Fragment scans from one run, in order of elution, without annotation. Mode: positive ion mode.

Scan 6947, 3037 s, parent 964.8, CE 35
{"peaks": [[847.5, 94], [881.7, 100], [904.7, 64], [918.6, 80]]}

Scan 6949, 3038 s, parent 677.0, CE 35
{"peaks": [[245.1, 21], [308.5, 26], [353.5, 36], [373.2, 33], [404.8, 58], [417.0, 30], [456.7, 45], [459.3, 73], [570.9, 17], [631.7, 51], [635.7, 39], [641.2, 21], [646.9, 30], [649.7, 100], [658.2, 70], [659.2, 46]]}

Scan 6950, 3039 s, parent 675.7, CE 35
{"peaks": [[269.3, 16], [305.5, 21], [324.2, 49], [325.2, 27], [327.1, 46], [349.4, 16], [380.2, 63], [493.1, 46], [553.0, 61], [615.2, 20], [625.7, 64], [653.5, 25], [657.4, 100], [658.5, 90]]}

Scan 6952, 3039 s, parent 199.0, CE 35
{"peaks": [[68.8, 48], [70.9, 17], [72.0, 22], [78.9, 30], [80.9, 38], [81.9, 17], [82.9, 94], [85.9, 17], [93.0, 41], [95.0, 49], [96.9, 92], [98.0, 17], [99.8, 50], [106.9, 47], [108.9, 22], [111.0, 48], [114.0, 29], [121.0, 47], [122.0, 18], [125.0, 32], [127.9, 20], [135.1, 21], [156.2, 17], [157.2, 49], [158.0, 100], [163.0, 19], [180.2, 19], [181.1, 55]]}

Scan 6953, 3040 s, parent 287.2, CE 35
{"peaks": [[132.9, 5], [134.9, 5], [148.9, 12], [161.0, 8], [163.2, 8], [168.4, 7], [177.0, 5], [185.1, 6], [187.0, 6], [199.0, 22], [200.8, 5], [203.2, 6], [211.1, 11], [213.2, 6], [214.2, 5], [215.1, 7], [225.1, 9], [227.2, 15], [231.3, 7], [241.0, 7], [243.2, 6], [244.0, 7], [245.8, 76], [251.1, 8], [255.2, 8], [259.0, 9], [269.1, 100], [270.0, 9]]}

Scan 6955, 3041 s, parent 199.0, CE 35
{"peaks": [[68.9, 62], [70.8, 15], [71.9, 33], [78.9, 26], [80.8, 54], [82.9, 92], [84.0, 24], [84.8, 14], [85.8, 25], [93.0, 35], [94.9, 65], [95.9, 21], [97.0, 98], [97.9, 22], [99.9, 43], [106.9, 41], [110.9, 72], [113.9, 22], [120.9, 49], [124.8, 18], [128.1, 30], [135.1, 14], [156.1, 15], [157.0, 20], [158.0, 100], [163.2, 34], [180.3, 23], [181.1, 65]]}

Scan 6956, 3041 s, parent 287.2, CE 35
{"peaks": [[123.1, 5], [145.1, 6], [163.0, 6], [175.0, 5], [177.0, 10], [187.1, 4], [199.1, 10], [205.2, 7], [224.9, 9], [227.1, 5], [240.9, 7], [243.7, 9], [245.1, 7], [245.9, 62], [259.1, 7], [269.1, 100], [270.1, 8], [271.0, 6]]}

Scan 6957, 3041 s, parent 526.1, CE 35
{"peaks": [[170.0, 10], [221.0, 9], [237.1, 7], [239.0, 9], [246.9, 19], [264.8, 35], [282.9, 7], [293.2, 14], [297.1, 10], [299.0, 17], [308.9, 16], [327.2, 76], [367.2, 95], [368.1, 13], [385.2, 42], [403.2, 29], [412.9, 9], [424.2, 41], [437.4, 23], [446.1, 14], [479.9, 100], [488.8, 18], [495.0, 18], [504.8, 11], [507.8, 88], [509.2, 79], [509.8, 7], [526.3, 35]]}

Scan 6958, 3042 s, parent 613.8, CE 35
{"peaks": [[239.0, 8], [287.1, 19], [305.4, 12], [306.5, 30], [307.4, 47], [308.4, 23], [333.2, 7], [349.3, 30], [355.2, 11], [356.9, 9], [371.3, 13], [379.6, 100], [415.4, 20], [455.0, 31], [457.1, 12], [473.6, 12], [509.5, 11], [512.9, 11], [520.0, 9], [526.0, 9], [530.9, 11], [557.3, 10], [560.8, 31], [567.8, 28], [595.4, 38], [596.0, 92], [596.6, 15], [604.0, 11]]}

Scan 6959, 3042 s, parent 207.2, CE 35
{"peaks": [[88.8, 21], [132.9, 56], [144.9, 28], [150.9, 100], [165.9, 6], [178.9, 4], [188.9, 10]]}

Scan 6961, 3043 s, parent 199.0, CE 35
{"peaks": [[66.9, 19], [68.9, 61], [70.8, 18], [71.9, 29], [79.0, 25], [81.0, 69], [81.9, 18], [82.9, 91], [85.8, 22], [92.8, 47], [94.9, 45], [96.9, 73], [99.8, 56], [106.9, 56], [108.9, 28], [111.0, 46], [114.0, 35], [121.0, 41], [125.0, 18], [128.0, 27], [129.0, 14], [138.0, 13], [139.1, 20], [157.2, 21], [157.9, 100], [163.1, 25], [180.4, 14], [181.1, 60]]}

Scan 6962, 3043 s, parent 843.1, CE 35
{"peaks": [[337.0, 73], [371.9, 79], [536.2, 28], [762.4, 75], [769.4, 30], [784.9, 22], [788.5, 60], [797.8, 31], [824.8, 71], [826.0, 94], [843.3, 100]]}

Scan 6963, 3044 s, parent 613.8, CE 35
{"peaks": [[220.8, 21], [230.3, 10], [235.4, 13], [272.1, 10], [305.2, 25], [306.2, 12], [307.4, 51], [319.2, 5], [347.3, 6], [349.3, 26], [353.1, 28], [365.8, 5], [385.4, 4], [397.3, 7], [415.3, 32], [455.3, 29], [473.1, 12], [508.2, 7], [543.3, 6], [551.5, 12], [566.8, 22], [567.7, 9], [572.4, 16], [575.6, 18], [595.5, 100], [596.3, 9], [597.4, 6], [604.2, 16]]}

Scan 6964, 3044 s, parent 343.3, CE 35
{"peaks": [[301.9, 8], [307.2, 5], [325.2, 100]]}

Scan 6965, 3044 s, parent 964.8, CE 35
{"peaks": [[804.6, 39], [898.8, 23], [902.4, 85], [921.5, 23], [933.6, 100]]}

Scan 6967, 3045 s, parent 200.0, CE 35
{"peaks": [[82.9, 4], [158.8, 100], [182.1, 6]]}

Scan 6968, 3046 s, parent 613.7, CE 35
{"peaks": [[178.0, 17], [237.3, 48], [270.1, 19], [305.4, 29], [306.5, 46], [307.3, 49], [308.1, 33], [309.3, 26], [321.3, 32], [326.9, 24], [349.4, 31], [353.2, 52], [393.1, 33], [397.0, 46], [407.5, 26], [455.3, 100], [458.9, 20], [473.4, 31], [499.8, 18], [550.1, 29], [555.4, 87], [565.3, 40], [568.0, 49], [572.8, 86], [577.8, 25], [595.7, 91], [596.3, 67], [613.7, 21]]}

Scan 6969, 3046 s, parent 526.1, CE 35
{"peaks": [[174.8, 4], [193.2, 12], [199.1, 11], [221.0, 35], [234.9, 8], [237.2, 7], [257.1, 10], [277.7, 14], [283.3, 15], [323.1, 10], [327.3, 24], [359.9, 14], [367.1, 62], [385.2, 32], [386.6, 6], [414.5, 17], [436.1, 5], [466.0, 9], [470.9, 11], [478.8, 27], [480.2, 13], [481.4, 8], [489.9, 28], [491.0, 10], [508.0, 100], [509.3, 73]]}

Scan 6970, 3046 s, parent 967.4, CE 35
{"peaks": [[595.3, 54], [779.3, 38], [799.5, 82], [847.5, 100], [848.1, 29], [876.6, 48]]}

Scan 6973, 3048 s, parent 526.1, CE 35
{"peaks": [[175.0, 27], [177.1, 16], [181.2, 12], [204.9, 20], [221.2, 16], [235.0, 10], [253.3, 24], [264.9, 10], [293.0, 27], [309.1, 14], [310.9, 12], [327.1, 49], [328.4, 12], [341.2, 14], [357.1, 18], [367.1, 56], [369.2, 19], [385.3, 65], [397.5, 23], [416.6, 12], [425.1, 13], [439.4, 8], [481.1, 24], [502.8, 35], [507.8, 100], [508.8, 96], [509.5, 27], [517.4, 26]]}

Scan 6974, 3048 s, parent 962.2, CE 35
{"peaks": [[943.4, 34], [957.2, 52], [962.3, 100]]}

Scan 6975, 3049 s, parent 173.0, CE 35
{"peaks": [[131.8, 100]]}

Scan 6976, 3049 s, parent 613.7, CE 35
{"peaks": [[213.2, 19], [292.6, 12], [305.4, 39], [306.3, 36], [307.3, 100], [308.1, 8], [309.4, 9], [346.8, 13], [350.3, 8], [357.3, 16], [368.9, 18], [371.4, 21], [397.4, 7], [415.2, 7], [424.2, 38], [455.4, 8], [473.2, 23], [496.1, 8], [502.1, 10], [558.6, 8], [567.2, 51], [571.9, 14], [577.1, 20], [590.6, 66], [595.3, 9], [596.1, 29], [602.4, 26], [613.6, 26]]}

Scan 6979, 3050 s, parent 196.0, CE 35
{"peaks": [[95.2, 9], [137.9, 34], [139.0, 48], [151.6, 7], [153.1, 12], [154.7, 100], [175.4, 20], [178.1, 23], [179.1, 6], [183.7, 5], [184.5, 11]]}

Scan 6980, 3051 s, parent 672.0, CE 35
{"peaks": [[227.2, 15], [259.0, 30], [309.3, 14], [325.3, 15], [353.0, 15], [384.3, 21], [410.8, 11], [415.5, 17], [426.7, 10], [435.1, 7], [455.1, 83], [473.4, 20], [531.4, 10], [536.9, 11], [540.7, 21], [550.8, 14], [625.6, 12], [626.4, 16], [628.1, 12], [635.6, 34], [636.7, 20], [653.8, 100], [655.2, 39], [666.1, 12], [666.9, 7], [671.8, 7]]}

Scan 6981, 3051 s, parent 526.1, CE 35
{"peaks": [[174.9, 29], [177.1, 60], [220.2, 20], [221.1, 21], [235.1, 21], [253.4, 38], [257.3, 70], [283.3, 30], [293.0, 26], [301.9, 25], [308.9, 69], [311.3, 22], [326.9, 100], [361.1, 31], [366.6, 23], [367.3, 71], [385.0, 66], [404.2, 23], [423.4, 31], [447.9, 48], [480.3, 34], [483.4, 47], [498.4, 27], [505.7, 19], [506.7, 17], [508.2, 94], [509.1, 94], [516.8, 49]]}

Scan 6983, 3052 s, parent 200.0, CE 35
{"peaks": [[158.9, 100], [181.9, 8]]}

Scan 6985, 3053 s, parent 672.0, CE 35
{"peaks": [[278.9, 53], [309.0, 20], [332.2, 49], [332.9, 17], [384.9, 48], [393.2, 27], [397.1, 18], [415.3, 60], [420.2, 13], [429.8, 25], [445.5, 47], [455.3, 24], [457.4, 30], [458.4, 11], [469.9, 10], [472.9, 19], [531.2, 20], [567.2, 61], [573.3, 21], [605.4, 17], [611.1, 49], [616.0, 17], [629.1, 31], [635.4, 32], [643.8, 24], [653.4, 31], [654.1, 100], [655.1, 50]]}

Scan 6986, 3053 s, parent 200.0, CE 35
{"peaks": [[97.9, 4], [122.0, 5], [158.2, 7], [158.9, 100], [181.9, 9]]}

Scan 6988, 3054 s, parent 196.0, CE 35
{"peaks": [[81.0, 4], [133.9, 8], [137.3, 8], [138.0, 21], [138.9, 36], [149.0, 4], [152.0, 9], [154.9, 100], [164.0, 5], [175.3, 29], [178.0, 30], [184.1, 5], [186.9, 4]]}

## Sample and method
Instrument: LTQ-FT (Thermo Fisher Scientific)
Sample: blank injection
Data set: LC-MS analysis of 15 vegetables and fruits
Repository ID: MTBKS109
